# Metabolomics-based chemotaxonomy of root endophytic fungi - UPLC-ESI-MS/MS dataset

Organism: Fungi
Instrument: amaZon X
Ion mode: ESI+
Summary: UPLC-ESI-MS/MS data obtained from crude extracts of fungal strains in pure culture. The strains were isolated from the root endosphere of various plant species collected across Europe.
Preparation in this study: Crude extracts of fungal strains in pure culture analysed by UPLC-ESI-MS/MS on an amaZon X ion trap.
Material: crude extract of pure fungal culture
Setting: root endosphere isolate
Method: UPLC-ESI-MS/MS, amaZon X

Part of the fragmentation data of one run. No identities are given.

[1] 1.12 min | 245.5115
{120.1116, 592}; {135.8965, 62}; {144.1468, 108}; {157.0219, 58}; {161.0152, 62}; {187.1468, 62}; {189.0844, 82}; {216.0531, 141}; {217.0939, 1000}; {221.9593, 147}; {223.9596, 66}; {225.9247, 176}; {227.1728, 118}; {243.8556, 86}

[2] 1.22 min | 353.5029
{165.0659, 653}; {214.9750, 1000}; {217.0189, 126}; {245.0221, 153}; {284.9955, 541}; {287.0221, 187}; {308.9815, 138}; {316.9823, 163}; {321.0318, 150}; {322.0383, 123}; {331.7985, 114}; {334.1143, 302}; {335.1267, 147}; {336.0891, 271}

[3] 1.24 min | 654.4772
{196.1407, 945}; {210.1351, 1000}; {214.0482, 360}; {228.0592, 401}; {282.1479, 202}; {441.2561, 537}; {527.1885, 543}; {541.2434, 325}; {542.9171, 176}; {608.7590, 227}; {625.8516, 204}; {626.2152, 291}; {634.8579, 337}; {637.4639, 166}

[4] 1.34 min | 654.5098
{196.1320, 1000}; {210.1280, 913}; {214.1228, 579}; {228.0653, 448}; {441.3120, 342}; {484.8446, 262}; {527.2650, 310}; {541.2211, 754}; {542.1759, 250}; {592.9375, 269}; {614.8354, 221}; {616.2102, 256}; {626.2753, 284}; {634.9290, 304}

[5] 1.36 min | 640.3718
{186.1002, 214}; {196.0829, 1000}; {196.2172, 159}; {214.0649, 406}; {427.1836, 493}; {527.2617, 182}; {528.2883, 172}; {576.7659, 158}; {581.9227, 167}; {582.2733, 144}; {612.2401, 220}; {617.5193, 139}; {620.9133, 195}; {621.2846, 204}

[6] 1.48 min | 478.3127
{152.9962, 67}; {238.0125, 398}; {239.0148, 90}; {313.0828, 114}; {313.9995, 170}; {331.0833, 264}; {331.9922, 101}; {349.0376, 1000}; {350.0651, 141}; {403.0643, 128}; {404.0975, 60}; {458.9557, 48}; {460.0817, 75}; {461.0813, 50}

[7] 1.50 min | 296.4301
{173.0230, 50}; {175.0220, 75}; {178.0670, 97}; {209.0776, 60}; {210.0372, 1000}; {244.9408, 44}; {249.0117, 57}; {250.2101, 48}; {260.0654, 51}; {263.9269, 55}; {267.2105, 45}; {276.9064, 109}; {277.1698, 171}; {278.8540, 57}

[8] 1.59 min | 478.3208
{153.0292, 49}; {210.0452, 86}; {238.0095, 255}; {238.9982, 38}; {272.9355, 32}; {313.0005, 56}; {313.9595, 163}; {331.0013, 263}; {332.0541, 69}; {349.0515, 1000}; {350.0495, 121}; {403.0773, 161}; {460.0363, 71}; {462.0556, 37}

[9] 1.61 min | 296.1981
{120.0808, 75}; {170.9646, 76}; {178.0040, 137}; {183.0842, 79}; {210.0066, 1000}; {237.1466, 114}; {239.0630, 95}; {249.9660, 151}; {276.8231, 149}; {277.1584, 86}; {278.1079, 78}; {278.9164, 79}; {279.1171, 101}; {287.2408, 82}

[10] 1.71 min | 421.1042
{153.0164, 84}; {192.9745, 68}; {195.0170, 1000}; {211.0541, 360}; {241.9752, 129}; {274.0047, 174}; {275.1046, 64}; {292.0269, 362}; {356.9836, 71}; {359.0834, 95}; {367.0481, 86}; {384.9727, 195}; {403.0273, 212}; {403.9929, 94}

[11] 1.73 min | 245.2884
{115.1154, 130}; {120.0936, 1000}; {134.9966, 293}; {161.0269, 138}; {173.0317, 139}; {188.9598, 111}; {198.9954, 115}; {201.0919, 151}; {209.0310, 294}; {215.0786, 980}; {217.1123, 346}; {224.8055, 193}; {225.0189, 346}; {225.9104, 147}

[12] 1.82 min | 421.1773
{193.0199, 98}; {195.0283, 1000}; {196.0664, 73}; {210.9971, 393}; {212.0665, 55}; {274.0319, 169}; {275.0952, 50}; {292.0428, 109}; {384.9980, 124}; {390.9881, 50}; {402.0129, 102}; {402.2169, 62}; {403.0220, 305}; {404.0246, 101}

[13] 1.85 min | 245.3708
{120.0733, 1000}; {121.1204, 457}; {175.1056, 341}; {186.2328, 417}; {187.0064, 392}; {189.0763, 745}; {195.0597, 184}; {198.9292, 202}; {199.1168, 300}; {216.1273, 431}; {217.0188, 860}; {217.1869, 441}; {225.8817, 200}; {226.9288, 206}

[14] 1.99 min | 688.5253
{285.1077, 131}; {287.0120, 132}; {302.0496, 151}; {344.0589, 395}; {345.0837, 416}; {456.1279, 150}; {459.1154, 169}; {516.1584, 924}; {517.2040, 130}; {533.2726, 133}; {646.2193, 267}; {652.3152, 143}; {670.2179, 1000}; {671.1962, 262}

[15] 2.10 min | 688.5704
{327.1396, 124}; {344.1418, 375}; {345.1142, 360}; {402.1688, 148}; {439.1838, 142}; {498.1638, 177}; {516.1616, 950}; {516.3134, 166}; {517.1592, 278}; {628.2705, 152}; {646.2023, 192}; {669.2942, 153}; {670.1993, 1000}; {671.2492, 294}

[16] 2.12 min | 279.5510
{153.0613, 34}; {169.0121, 33}; {180.0390, 155}; {195.0262, 397}; {196.1016, 47}; {196.9861, 78}; {219.0939, 66}; {220.9822, 908}; {221.9522, 146}; {237.0199, 282}; {238.0179, 45}; {260.2053, 23}; {261.0183, 1000}; {262.0112, 112}

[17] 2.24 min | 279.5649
{153.0895, 42}; {169.1002, 44}; {180.0359, 223}; {195.0200, 471}; {196.0077, 94}; {196.9285, 65}; {219.0701, 31}; {220.9767, 857}; {221.9678, 64}; {236.9753, 268}; {237.1944, 32}; {238.0752, 37}; {261.0204, 1000}; {262.0376, 111}

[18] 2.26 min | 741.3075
{370.0418, 156}; {397.9945, 339}; {455.0454, 148}; {512.0487, 253}; {568.1119, 134}; {569.0536, 1000}; {570.0570, 210}; {586.0977, 134}; {664.1426, 116}; {695.1296, 147}; {696.1025, 234}; {713.1558, 292}; {723.1470, 341}; {724.0369, 127}

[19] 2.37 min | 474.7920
{367.9899, 444}; {386.0106, 241}; {388.9977, 167}; {412.0127, 851}; {413.0123, 679}; {414.8990, 119}; {430.0190, 442}; {431.0074, 265}; {432.9658, 243}; {438.9467, 134}; {454.9936, 116}; {455.9671, 522}; {456.9578, 1000}; {457.9761, 240}

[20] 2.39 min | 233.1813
{170.9315, 175}; {171.1494, 50}; {172.9411, 64}; {181.1157, 59}; {188.8647, 95}; {189.0643, 95}; {190.9605, 1000}; {202.0472, 74}; {204.9848, 147}; {205.1795, 94}; {213.0803, 135}; {214.0531, 106}; {217.0199, 65}; {218.9590, 55}

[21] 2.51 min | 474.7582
{368.0067, 381}; {385.9586, 457}; {387.0053, 171}; {388.9809, 161}; {411.9876, 839}; {413.0170, 756}; {414.9579, 239}; {429.9659, 473}; {430.9519, 355}; {432.9389, 335}; {438.9615, 165}; {455.9642, 941}; {456.9613, 1000}; {457.9593, 199}

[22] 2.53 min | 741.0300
{370.0540, 99}; {398.0428, 229}; {512.0428, 147}; {524.0715, 159}; {541.0770, 117}; {569.0599, 1000}; {570.0186, 237}; {586.0881, 171}; {664.0748, 110}; {695.1133, 134}; {696.0992, 265}; {713.1314, 249}; {723.1124, 317}; {724.1052, 158}

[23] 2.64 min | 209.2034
{119.0530, 638}; {132.9150, 143}; {161.1463, 305}; {163.1156, 713}; {173.0622, 315}; {176.9591, 594}; {178.9903, 438}; {180.9589, 130}; {186.0255, 508}; {189.0100, 619}; {190.9653, 1000}; {194.0195, 134}

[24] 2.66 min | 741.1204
{398.0237, 305}; {455.0252, 166}; {512.1060, 178}; {512.9719, 871}; {514.0124, 384}; {514.9478, 168}; {569.0521, 1000}; {570.0359, 283}; {696.0332, 314}; {713.1215, 344}; {720.7615, 179}; {720.9921, 254}; {723.0822, 369}; {724.1715, 180}

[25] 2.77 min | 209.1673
{123.0531, 318}; {144.9228, 82}; {161.1156, 388}; {162.9895, 120}; {172.9579, 125}; {179.9594, 385}; {190.0528, 503}; {190.9901, 279}; {194.0216, 1000}

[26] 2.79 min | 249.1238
{101.0797, 79}; {149.0460, 406}; {153.0530, 88}; {169.0533, 125}; {173.1047, 89}; {176.9907, 128}; {178.9602, 225}; {187.2361, 113}; {191.0134, 165}; {204.9719, 100}; {219.0007, 241}; {220.2532, 111}; {230.9488, 1000}; {238.9908, 78}

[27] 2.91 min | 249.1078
{109.0163, 363}; {111.0268, 208}; {131.0218, 207}; {149.0905, 265}; {161.1470, 396}; {177.0979, 1000}; {192.9350, 280}; {200.8967, 268}; {219.2033, 789}; {220.0465, 469}; {220.9370, 306}; {229.0889, 212}; {230.9993, 550}; {238.0243, 324}

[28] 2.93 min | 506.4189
{320.1035, 136}; {335.1027, 77}; {442.1147, 93}; {445.0243, 148}; {445.9595, 90}; {458.8747, 87}; {461.9640, 1000}; {462.9491, 365}; {470.8981, 209}; {486.9496, 568}; {487.9801, 448}; {489.0397, 262}; {489.3817, 173}; {489.9319, 107}

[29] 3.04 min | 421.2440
{179.9860, 78}; {192.9902, 117}; {195.0448, 1000}; {195.9835, 102}; {211.0005, 515}; {211.9753, 48}; {219.0064, 33}; {236.9420, 51}; {367.0208, 35}; {385.0703, 111}; {386.0453, 42}; {402.0732, 41}; {403.0071, 309}; {404.1132, 50}

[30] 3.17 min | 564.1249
{302.9306, 66}; {320.0801, 71}; {334.9493, 281}; {337.0507, 146}; {348.9603, 85}; {349.9478, 1000}; {350.9946, 344}; {365.0359, 102}; {367.0060, 189}; {380.9706, 94}; {393.8784, 62}; {394.9652, 90}; {411.8777, 173}; {425.9773, 151}
